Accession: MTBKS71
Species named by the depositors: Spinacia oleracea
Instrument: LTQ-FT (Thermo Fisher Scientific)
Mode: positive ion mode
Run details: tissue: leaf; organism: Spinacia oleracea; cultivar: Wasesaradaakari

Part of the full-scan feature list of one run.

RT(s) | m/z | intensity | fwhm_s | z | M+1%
2991 | 811.920 | 2.0e4 | 229 | - | -
2993 | 810.387 | 9.1e3 | 129 | - | -
2995 | 552.837 | 1.2e4 | 30 | - | -
2997 | 921.379 | 8.3e3 | 25 | - | -
2997 | 460.702 | 8.2e3 | 11 | - | -
2997 | 502.582 | 8.2e3 | 19 | - | -
2997 | 425.265 | 7.8e3 | 13 | - | -
3001 | 614.261 | 1.3e4 | 34 | - | -
3001 | 691.038 | 1.3e4 | 13 | - | -
3001 | 1105.645 | 8.8e3 | 32 | - | -
3001 | 460.697 | 8.6e3 | 13 | - | -
3001 | 394.885 | 8.6e3 | 13 | - | -
3001 | 425.260 | 7.8e3 | 13 | - | -
3001 | 502.577 | 7.3e3 | 17 | - | -
3003 | 607.267 | 1.1e4 | 142 | - | -
3004 | 236.184 | 1.9e4 | 17 | - | -
3004 | 614.283 | 1.2e4 | 11 | - | -
3010 | 309.998 | 2.4e4 | 32 | - | -
3012 | 350.118 | 1.6e4 | 85 | - | -
3012 | 1253.536 | 8.4e3 | 131 | 1 | 83
3012 | 649.561 | 7.6e3 | 10 | - | -
3014 | 394.895 | 9.6e3 | 57 | - | -
3014 | 502.592 | 9.1e3 | 26 | - | -
3014 | 921.399 | 8.6e3 | 13 | - | -
3016 | 460.711 | 7.3e3 | 25 | - | -
3018 | 789.810 | 1.2e4 | 11 | - | -
3020 | 236.184 | 2.1e4 | 22 | - | -
3026 | 1083.690 | 2.1e4 | 305 | - | -
3027 | 691.058 | 1.7e4 | 13 | - | -
3027 | 789.776 | 1.3e4 | 11 | - | -
3027 | 469.354 | 9.0e3 | 49 | - | -
3029 | 691.030 | 1.7e4 | 16 | - | -
3029 | 614.251 | 1.6e4 | 18 | - | -
3029 | 611.289 | 1.6e4 | 206 | 1 | 23
3029 | 894.758 | 1.3e4 | 28 | - | -
3029 | 1382.021 | 9.8e3 | 15 | - | -
3029 | 502.573 | 9.4e3 | 9 | - | -
3029 | 460.692 | 9.2e3 | 16 | - | -
3031 | 552.827 | 1.4e4 | 18 | - | -
3031 | 541.282 | 1.2e4 | 42 | - | -
3031 | 394.880 | 1.0e4 | 16 | - | -
3031 | 425.254 | 1.0e4 | 15 | - | -
3031 | 381.036 | 9.8e3 | 15 | - | -
3031 | 1121.645 | 8.6e3 | 205 | 1 | 70
3033 | 619.437 | 2.3e4 | 11 | 1 | 53
3033 | 618.430 | 9.1e3 | 11 | - | -
3033 | 460.704 | 8.4e3 | 34 | - | -
3033 | 378.030 | 7.6e3 | 16 | - | -
3033 | 382.030 | 7.3e3 | 24 | - | -
3035 | 502.567 | 1.1e4 | 18 | - | -
3035 | 502.581 | 9.8e3 | 22 | - | -
3035 | 311.995 | 9.0e3 | 34 | - | -
3035 | 460.687 | 8.6e3 | 18 | - | -
3035 | 1159.751 | 7.4e3 | 51 | 1 | 52
3035 | 716.231 | 7.4e3 | 26 | 1 | 53
3036 | 1141.661 | 2.3e4 | 316 | 1 | 36
3036 | 691.042 | 1.7e4 | 11 | - | -
3036 | 614.262 | 1.6e4 | 15 | - | -
3036 | 552.838 | 1.4e4 | 15 | - | -
3036 | 789.756 | 1.3e4 | 22 | - | -
3036 | 425.261 | 9.8e3 | 24 | - | -
3036 | 394.885 | 9.3e3 | 22 | - | -
3036 | 460.698 | 8.6e3 | 13 | - | -
3038 | 702.216 | 2.3e4 | 24 | 1 | 52
3038 | 394.899 | 9.2e3 | 15 | - | -
3038 | 381.036 | 7.7e3 | 26 | - | -
3040 | 667.178 | 1.1e4 | 20 | 1 | 64
3040 | 425.277 | 8.8e3 | 17 | - | -
3046 | 552.855 | 1.5e4 | 31 | - | -
3046 | 921.408 | 9.7e3 | 30 | - | -
3048 | 777.553 | 1.5e4 | 28 | 1 | 55
3048 | 1385.830 | 1.2e4 | 33 | 1 | 109
3049 | 615.500 | 2.7e4 | 33 | 1 | 47
3049 | 799.536 | 1.4e4 | 33 | - | -
3049 | 460.714 | 9.6e3 | 28 | - | -
3051 | 308.001 | 3.0e4 | 27 | 1 | 16
3053 | 614.293 | 1.1e4 | 10 | - | -
3053 | 691.079 | 1.1e4 | 8 | - | -
3053 | 789.802 | 9.6e3 | 8 | - | -
3055 | 552.849 | 9.9e3 | 9 | - | -
3055 | 877.730 | 7.2e3 | 46 | - | -
3057 | 460.716 | 9.6e3 | 18 | - | -
3061 | 394.899 | 1.1e4 | 22 | - | -
3061 | 425.275 | 1.1e4 | 24 | - | -
3063 | 614.282 | 1.6e4 | 17 | - | -
3063 | 368.572 | 7.3e3 | 36 | - | -
3064 | 618.430 | 1.3e4 | 15 | - | -
3064 | 311.995 | 8.6e3 | 20 | - | -
3066 | 691.062 | 1.7e4 | 19 | - | -
3066 | 617.422 | 1.5e4 | 12 | 1 | 28
3066 | 601.427 | 1.5e4 | 10 | 1 | 39
3068 | 599.411 | 7.5e3 | 12 | 1 | 37
3069 | 1084.694 | 1.5e4 | 173 | - | -
3069 | 1106.674 | 1.2e4 | 181 | - | -
3071 | 394.892 | 1.0e4 | 21 | - | -
3071 | 698.559 | 9.6e3 | 33 | 1 | 48
3073 | 614.276 | 1.7e4 | 24 | - | -
3073 | 552.848 | 1.5e4 | 16 | - | -
3074 | 394.886 | 9.9e3 | 7 | - | -
3074 | 502.576 | 9.1e3 | 7 | - | -
